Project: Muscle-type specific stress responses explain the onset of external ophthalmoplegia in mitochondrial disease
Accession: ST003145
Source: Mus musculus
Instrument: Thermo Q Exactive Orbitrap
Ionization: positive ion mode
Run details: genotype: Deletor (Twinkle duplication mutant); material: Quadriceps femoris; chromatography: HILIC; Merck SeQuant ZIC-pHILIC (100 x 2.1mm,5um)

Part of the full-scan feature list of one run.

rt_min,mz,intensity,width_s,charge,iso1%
4.04,358.893,2.0e5,26,-,-
4.04,158.081,1.9e5,35,-,-
4.06,222.113,4.1e5,82,-,-
4.06,355.100,1.4e5,7,-,-
4.08,217.118,3.4e5,18,-,-
4.08,113.071,2.8e5,13,-,-
4.08,206.081,2.4e5,9,-,-
4.12,240.102,2.9e6,14,1,16
4.12,273.046,8.7e5,12,1,13
4.12,173.081,4.9e5,15,-,-
4.12,313.038,4.6e5,11,-,-
4.12,85.028,2.6e5,6,-,-
4.14,254.136,2.0e5,16,-,-
4.16,148.043,3.6e5,14,-,-
4.16,233.152,3.4e5,11,-,-
4.16,128.957,2.4e5,12,-,-
4.16,179.074,1.6e5,20,-,-
4.18,85.028,3.3e5,6,-,-
4.18,183.102,1.4e5,34,-,-
4.20,224.128,1.3e6,142,-,-
4.20,401.114,8.4e5,20,1,16
4.20,232.164,5.6e5,11,-,-
4.20,155.082,3.9e5,12,-,-
4.20,172.097,3.4e5,18,-,-
4.20,178.053,3.0e5,16,-,-
4.20,217.108,2.4e5,73,-,-
4.20,445.078,1.9e5,19,-,-
4.20,132.077,1.8e5,75,-,-
4.20,150.078,1.7e5,11,-,-
4.20,254.103,1.6e5,11,-,-
4.20,170.950,1.6e5,18,-,-
4.22,146.980,2.3e5,75,-,-
4.24,110.060,7.6e5,9,1,8
4.24,74.060,6.2e5,20,-,-
4.24,122.081,6.0e5,8,-,-
4.24,423.096,3.3e5,19,-,-
4.24,75.055,3.1e5,14,-,-
4.24,99.055,2.1e5,9,-,-
4.24,311.127,1.7e5,18,1,33
4.24,287.117,1.5e5,22,-,-
4.26,186.113,2.6e5,15,-,-
4.26,234.134,1.6e5,53,-,-
4.26,202.144,1.5e5,32,-,-
4.28,134.027,1.4e6,6,-,-
4.28,134.060,6.0e5,14,1,12
4.28,257.981,2.9e5,14,-,-
4.28,297.974,1.8e5,9,-,-
4.30,220.107,3.3e5,16,-,-
4.32,175.108,3.5e5,21,-,-
4.32,220.128,3.2e5,19,-,-
4.32,261.121,2.2e5,71,-,-
4.32,220.133,1.6e5,18,-,-
4.34,264.082,2.5e6,16,1,11
4.34,100.039,3.1e5,14,-,-
4.34,246.115,3.0e5,20,-,-
4.34,286.064,2.9e5,18,-,-
4.34,163.112,1.7e5,71,-,-
4.36,160.133,1.8e6,14,1,11
4.36,184.097,1.7e6,16,1,9
4.36,296.994,1.0e6,16,-,-
4.36,191.029,8.9e5,16,-,-
4.36,304.075,7.9e5,16,1,11
4.36,370.046,4.3e5,15,1,18
4.36,380.976,3.9e5,18,-,-
4.36,196.064,3.8e5,15,-,-
4.36,139.048,3.0e5,11,-,-
4.36,169.047,2.9e5,14,-,-
4.36,191.049,2.7e5,13,-,-
4.36,336.986,2.3e5,19,-,-
4.36,221.116,2.3e5,15,-,-
4.36,275.110,2.2e5,12,-,-
4.36,180.088,1.9e5,14,-,-
4.36,464.958,1.9e5,15,-,-
4.36,88.022,1.8e5,13,-,-
4.36,416.212,1.5e5,37,-,-
4.36,120.066,1.5e5,12,-,-
4.37,213.011,2.5e6,16,1,7
4.37,86.096,1.6e6,15,1,7
4.37,104.071,1.6e6,7,-,-
4.37,145.142,1.2e6,22,-,-
4.37,231.022,1.2e6,18,1,7
4.37,230.139,1.0e6,15,-,-
4.37,253.004,8.6e5,16,1,9
4.37,194.085,7.6e5,70,-,-
4.37,318.975,6.3e5,19,1,10
4.37,117.066,3.5e5,12,-,-
4.37,402.958,2.4e5,20,-,-
4.37,358.994,2.4e5,16,-,-
4.37,331.166,1.9e5,18,-,-
4.37,240.028,1.4e5,13,-,-
4.39,134.027,2.3e6,11,1,5
4.39,156.999,4.4e5,12,-,-
4.39,376.223,2.6e5,21,1,26
4.39,253.128,1.7e5,14,-,-
4.39,136.076,1.5e5,28,-,-
4.39,218.046,1.4e5,16,-,-
4.41,129.055,3.8e5,15,-,-
4.41,359.069,2.2e5,9,-,-
4.41,275.012,1.8e5,19,-,-
4.41,179.118,1.5e5,14,-,-
